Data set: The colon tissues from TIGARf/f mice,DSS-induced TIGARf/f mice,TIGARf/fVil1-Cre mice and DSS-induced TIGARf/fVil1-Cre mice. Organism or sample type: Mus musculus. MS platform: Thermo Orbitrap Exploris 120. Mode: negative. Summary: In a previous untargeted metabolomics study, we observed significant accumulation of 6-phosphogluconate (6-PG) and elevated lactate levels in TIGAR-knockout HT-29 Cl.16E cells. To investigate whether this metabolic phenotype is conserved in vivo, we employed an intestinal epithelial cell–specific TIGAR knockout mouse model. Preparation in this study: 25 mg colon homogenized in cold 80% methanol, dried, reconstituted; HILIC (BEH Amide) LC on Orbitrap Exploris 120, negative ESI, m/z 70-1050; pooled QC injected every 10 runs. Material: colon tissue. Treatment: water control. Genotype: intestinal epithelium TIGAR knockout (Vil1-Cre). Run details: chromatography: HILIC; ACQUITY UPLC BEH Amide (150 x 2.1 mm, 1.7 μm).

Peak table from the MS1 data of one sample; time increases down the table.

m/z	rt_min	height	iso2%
78.959	9.13	3.6e5	-
133.014	9.15	1.4e5	-
94.981	9.16	1.5e5	-
143.991	9.18	3.8e5	-
101.024	9.18	1.7e5	-
83.025	9.20	1.6e5	-
101.024	9.22	1.5e5	-
143.991	9.24	4.0e5	-
119.947	9.24	1.4e5	-
73.030	9.26	1.3e5	-
101.024	9.26	1.5e5	-
96.970	9.28	3.6e5	-
89.024	9.29	2.6e5	-
143.991	9.31	4.0e5	-
94.981	9.32	1.6e5	-
83.025	9.34	1.6e5	-
143.991	9.34	4.3e5	-
119.947	9.35	1.3e5	-
78.959	9.37	3.5e5	-
83.025	9.37	1.6e5	-
88.988	9.37	1.4e5	-
89.024	9.37	2.5e5	-
116.973	9.37	1.3e5	-
143.991	9.38	4.2e5	-
94.981	9.41	1.6e5	-
89.024	9.42	2.5e5	-
116.929	9.43	3.6e5	-
94.981	9.44	1.7e5	-
78.959	9.47	3.3e5	-
143.991	9.50	4.6e5	-
119.947	9.50	1.3e5	-
201.025	9.51	5.4e5	-
78.959	9.52	3.3e5	-
143.991	9.52	4.2e5	-
94.981	9.54	1.6e5	-
83.025	9.54	1.5e5	-
119.947	9.54	1.3e5	-
89.024	9.55	2.5e5	-
143.991	9.56	4.3e5	-
83.025	9.57	1.7e5	-
85.004	9.57	5.2e5	-
94.981	9.59	1.6e5	-
116.973	9.61	1.3e5	-
93.021	9.63	1.8e5	-
143.991	9.65	4.5e5	-
116.929	9.66	3.2e5	-
89.024	9.68	2.5e5	-
94.981	9.68	1.6e5	-
119.017	9.70	3.3e5	-
116.973	9.70	1.3e5	-
96.970	9.71	3.8e5	-
78.959	9.74	3.2e5	-
85.004	9.75	5.6e5	-
143.991	9.76	4.5e5	-
89.024	9.76	2.5e5	-
94.981	9.79	1.6e5	-
78.959	9.80	2.9e5	-
94.981	9.81	1.7e5	-
83.025	9.82	1.6e5	-
143.991	9.83	4.6e5	-
116.929	9.83	3.6e5	-
89.024	9.87	2.4e5	-
143.991	9.89	4.5e5	-
85.004	9.90	5.3e5	-
94.981	9.90	1.6e5	-
83.025	9.91	1.5e5	-
78.959	9.94	3.0e5	-
143.991	9.96	4.4e5	-
116.929	9.97	3.6e5	-
89.024	9.98	2.5e5	-
94.981	9.99	1.8e5	-
101.024	9.99	1.4e5	-
78.959	9.99	3.0e5	-
143.991	10.00	4.5e5	-
83.025	10.00	1.6e5	-
78.959	10.04	2.8e5	-
85.004	10.06	5.5e5	-
143.991	10.07	4.8e5	-
89.024	10.08	2.4e5	-
94.981	10.08	1.7e5	-
83.025	10.09	1.6e5	-
94.981	10.11	1.7e5	-
89.024	10.12	2.5e5	-
85.004	10.14	4.7e5	-
78.959	10.17	2.8e5	-
94.981	10.17	1.8e5	-
96.970	10.18	4.0e5	-
119.017	10.18	3.3e5	-
119.947	10.20	1.3e5	-
143.991	10.21	4.6e5	-
83.025	10.22	1.7e5	-
143.991	10.24	4.6e5	-
96.970	10.25	3.7e5	-
85.004	10.28	5.0e5	-
143.991	10.28	4.7e5	-
89.024	10.29	2.5e5	-
78.959	10.30	2.9e5	-
101.024	10.30	1.3e5	-
94.981	10.35	1.9e5	-
143.991	10.37	4.4e5	-
143.991	10.39	4.5e5	-
89.024	10.43	2.4e5	-
143.991	10.44	4.6e5	-
119.017	10.45	3.2e5	-
94.981	10.47	1.8e5	-
116.929	10.48	3.6e5	-
119.017	10.48	3.2e5	-
85.004	10.49	4.4e5	-
93.021	10.50	1.8e5	-
96.970	10.52	4.1e5	-
83.025	10.53	1.5e5	-
143.991	10.54	4.4e5	-
89.024	10.56	2.5e5	-
94.981	10.56	1.9e5	-
143.991	10.57	4.6e5	-
96.970	10.61	4.0e5	-
78.959	10.62	2.8e5	-
89.024	10.62	2.4e5	-
85.004	10.64	4.1e5	-
143.991	10.65	4.5e5	-
83.025	10.65	1.6e5	-
94.981	10.65	1.8e5	-
89.024	10.66	2.3e5	-
96.970	10.66	4.1e5	-
94.981	10.67	1.8e5	-
85.004	10.67	3.7e5	-
83.025	10.69	1.5e5	-
89.024	10.69	2.6e5	-
94.981	10.69	1.8e5	-
143.991	10.71	4.2e5	-
83.025	10.72	1.5e5	-
116.929	10.73	3.7e5	-
94.981	10.74	1.9e5	-
85.004	10.76	4.5e5	-
89.024	10.76	2.4e5	-
83.025	10.76	1.5e5	-
143.991	10.78	4.3e5	-
96.970	10.79	4.2e5	-
85.004	10.79	4.7e5	-
94.981	10.79	1.9e5	-
78.959	10.81	2.7e5	-
143.991	10.84	4.3e5	-
94.981	10.84	1.9e5	-
78.959	10.87	3.0e5	-
94.981	10.87	1.9e5	-
96.970	10.87	4.1e5	-
85.004	10.90	4.3e5	-
143.991	10.90	4.1e5	-
116.929	10.90	3.5e5	-
101.024	10.91	1.3e5	-
85.004	10.92	4.9e5	-
143.991	10.95	4.1e5	-
89.024	10.95	2.6e5	-
116.929	10.96	3.4e5	-
116.929	10.98	3.2e5	-
83.025	10.98	1.6e5	-
94.981	10.98	2.1e5	-
78.959	11.02	2.8e5	-
94.981	11.06	2.0e5	-
96.970	11.07	4.3e5	-
143.991	11.07	4.2e5	-
119.017	11.09	3.4e5	-
89.024	11.11	2.7e5	-
143.991	11.12	4.1e5	-
96.970	11.13	4.3e5	-
78.959	11.13	2.7e5	-
89.024	11.13	2.6e5	-
143.991	11.15	4.3e5	-
89.024	11.15	2.6e5	-
94.981	11.15	1.9e5	-
93.021	11.16	1.8e5	-
96.970	11.18	4.2e5	-
73.030	11.18	1.3e5	-
96.970	11.21	4.4e5	-
89.024	11.22	2.6e5	-
143.991	11.23	4.4e5	-
118.993	11.23	1.3e5	-
119.017	11.24	3.2e5	-
96.970	11.25	4.6e5	-
94.981	11.25	2.2e5	-
83.025	11.25	1.8e5	-
85.004	11.26	4.7e5	-
112.986	11.29	4.1e5	-
89.024	11.29	2.9e5	-
78.959	11.29	2.7e5	-
96.970	11.30	4.3e5	-
94.981	11.30	2.1e5	-
143.991	11.33	4.2e5	-
118.993	11.34	1.3e5	-
313.931	11.35	1.8e5	-
94.981	11.37	2.2e5	-
83.025	11.37	1.5e5	-
89.024	11.39	2.6e5	-
85.004	11.39	4.3e5	-
116.929	11.41	4.4e5	-
85.004	11.43	3.6e5	-
166.984	11.44	3.6e5	-
89.024	11.44	2.2e5	-
73.030	11.46	1.3e5	-
272.883	11.46	1.4e5	-
116.929	11.47	4.7e5	-
89.024	11.47	2.2e5	-
116.973	11.48	1.4e5	-
118.993	11.49	1.4e5	-
85.004	11.49	3.7e5	-
116.972	11.51	1.4e5	-
387.026	11.51	1.3e5	-
116.929	11.51	4.2e5	-
143.991	11.51	4.1e5	-
223.020	11.53	1.5e5	-
83.025	11.53	1.3e5	-
85.004	11.54	3.6e5	-
94.981	11.55	2.5e5	-
351.232	11.55	1.4e5	-
417.322	11.56	1.8e5	-
119.947	11.56	1.4e5	-
89.024	11.56	2.0e5	-
112.986	11.57	4.3e5	-
116.973	11.58	1.4e5	-
143.991	11.60	4.4e5	-
85.004	11.60	4.1e5	-
116.929	11.61	3.9e5	-
305.023	11.63	1.8e5	-
119.947	11.63	1.5e5	-
85.004	11.63	3.0e5	-
85.004	11.65	3.7e5	-
116.973	11.65	1.7e5	-
94.981	11.65	2.5e5	-
119.947	11.65	1.6e5	-
101.061	11.66	1.4e5	-
143.991	11.67	4.4e5	-
410.987	11.67	1.3e5	-
94.981	11.68	2.7e5	-
143.991	11.69	4.2e5	-
116.972	11.69	1.5e5	-
73.030	11.71	1.5e5	-
85.004	11.74	4.5e5	-
143.991	11.74	3.9e5	-
116.973	11.74	1.5e5	-
101.061	11.75	1.4e5	-
93.021	11.77	1.7e5	-
328.984	11.78	1.6e5	-
101.061	11.81	1.6e5	-
85.004	11.84	3.3e5	-
116.973	11.85	1.4e5	-
94.981	11.86	2.9e5	-
73.030	11.87	1.7e5	-
246.981	11.89	1.8e5	-
613.463	11.90	4.7e5	12
85.004	11.91	4.7e5	-
85.004	11.95	4.5e5	-
116.929	11.99	3.9e5	-
101.061	11.99	1.8e5	-
116.929	12.04	4.3e5	-
73.029	12.07	1.7e5	-
116.929	12.08	4.4e5	-
120.032	12.08	3.0e5	-
655.552	12.08	1.5e5	-
76.970	12.09	1.6e5	-
94.981	12.11	4.9e5	-
73.029	12.12	1.9e5	-
76.970	12.13	1.5e5	-
116.929	12.15	4.8e5	-
93.021	12.16	1.8e5	-
76.970	12.18	1.7e5	-
116.929	12.19	5.3e5	-
94.981	12.21	5.0e5	-
120.032	12.21	3.3e5	-
85.004	12.24	1.0e6	-
76.970	12.25	1.8e5	-
243.899	12.27	2.0e5	-
116.929	12.27	6.2e5	-
101.061	12.28	2.7e5	-
212.075	12.30	3.1e5	-
73.029	12.30	2.4e5	-
94.981	12.31	5.5e5	-
242.985	12.31	2.3e5	-
85.004	12.33	7.8e5	-
135.020	12.33	1.9e5	-
116.929	12.33	6.1e5	-
93.021	12.34	2.0e5	-
168.989	12.35	9.4e5	-
120.032	12.36	3.4e5	-
101.061	12.37	2.7e5	-
120.032	12.38	3.1e5	-
85.004	12.40	6.7e5	-
374.879	12.40	1.9e5	-
73.029	12.41	2.9e5	-
161.914	12.41	1.9e5	-
101.061	12.43	2.9e5	-
120.032	12.43	3.3e5	-
101.061	12.44	2.9e5	-
119.947	12.44	3.2e5	-
93.021	12.44	1.9e5	-
85.004	12.45	9.2e5	-
160.935	12.45	1.6e5	-
101.061	12.47	3.1e5	-
280.997	12.50	1.6e5	-
486.876	12.51	3.5e5	-
173.957	12.51	2.0e5	-
85.004	12.51	7.9e5	-
571.854	12.52	2.9e5	-
335.938	12.52	1.3e5	-
233.924	12.52	6.3e5	-
314.873	12.52	2.8e5	-
434.861	12.52	2.0e5	-
603.802	12.52	1.4e5	-
374.894	12.53	4.3e5	17
278.943	12.53	2.2e5	-
166.984	12.53	1.9e5	-
401.898	12.53	5.6e5	-
258.958	12.53	3.4e5	-
310.902	12.53	3.4e5	-
316.921	12.53	3.2e5	-
672.805	12.53	1.9e5	-
176.984	12.53	1.8e5	-
231.944	12.54	8.5e5	-
221.031	12.54	4.2e5	-
257.960	12.54	4.1e5	-
178.984	12.54	3.6e5	-
502.850	12.54	3.2e5	-
587.828	12.54	2.5e5	-
392.850	12.54	2.2e5	-
174.954	12.54	1.7e5	-
363.000	12.54	1.5e5	-
76.970	12.54	7.5e5	-
334.938	12.54	6.5e5	-
234.921	12.54	4.7e5	-
182.964	12.54	2.2e5	-
416.886	12.54	1.6e5	-
85.004	12.55	8.9e5	-
315.927	12.55	1.5e5	-
155.947	12.55	2.0e5	-
398.931	12.56	2.5e5	-
294.888	12.56	2.5e5	-
274.972	12.56	2.2e5	-
293.891	12.56	3.6e5	-
417.872	12.56	2.6e5	-
356.920	12.56	1.7e5	-
254.907	12.57	4.8e5	-
299.008	12.57	4.6e5	-
156.944	12.58	1.4e5	-
85.004	12.61	9.4e5	-
332.884	12.62	2.1e5	-
338.964	12.63	5.8e5	-
117.929	12.63	4.3e5	-
73.030	12.65	6.0e5	-
278.997	12.65	1.4e5	-
93.021	12.66	2.2e5	-
76.970	12.67	6.0e5	-
76.970	12.69	4.8e5	-
117.929	12.69	4.0e5	-
353.200	12.69	2.2e5	-
201.020	12.69	1.7e5	-
337.206	12.69	2.2e5	-
73.029	12.71	7.7e5	-
227.202	12.71	4.2e5	-
155.002	12.71	2.1e5	-
101.061	12.72	3.4e5	-
83.025	12.72	1.5e5	-
85.004	12.73	7.2e5	-
85.004	12.78	9.8e5	-
435.359	12.78	4.1e5	-
381.231	12.78	2.2e5	-
85.004	12.81	7.5e5	-
112.986	12.81	5.0e5	-
294.179	12.84	1.9e5	-
85.004	12.85	9.1e5	-
253.145	12.85	6.8e5	-
112.986	12.87	5.7e5	-
101.061	12.87	3.6e5	-
241.217	12.88	1.7e5	-
78.919	12.88	2.4e5	-
236.105	12.89	2.1e5	-
297.153	12.90	3.7e5	-
76.970	12.91	4.3e5	-
177.092	12.91	1.3e5	-
293.176	12.92	8.3e5	-
407.328	12.92	3.0e5	-
379.296	12.92	2.4e5	-
115.076	12.92	1.9e5	-
171.139	12.93	2.0e5	-
399.217	12.94	1.9e5	-
257.139	12.95	2.1e5	-
112.986	12.95	4.8e5	-
199.170	12.95	3.3e5	-
478.365	12.96	3.3e5	-
450.333	12.96	2.1e5	-
309.174	12.97	2.8e5	-
317.139	12.98	2.0e5	-
351.232	12.98	1.7e5	-
327.180	12.98	1.5e5	-
350.139	12.99	1.3e5	-
85.004	12.99	8.2e5	-
281.249	12.99	2.3e5	-
255.124	12.99	2.2e5	-
269.249	12.99	1.6e5	-
94.981	13.00	1.1e6	-
256.236	13.00	7.2e5	-
276.030	13.00	2.4e5	-
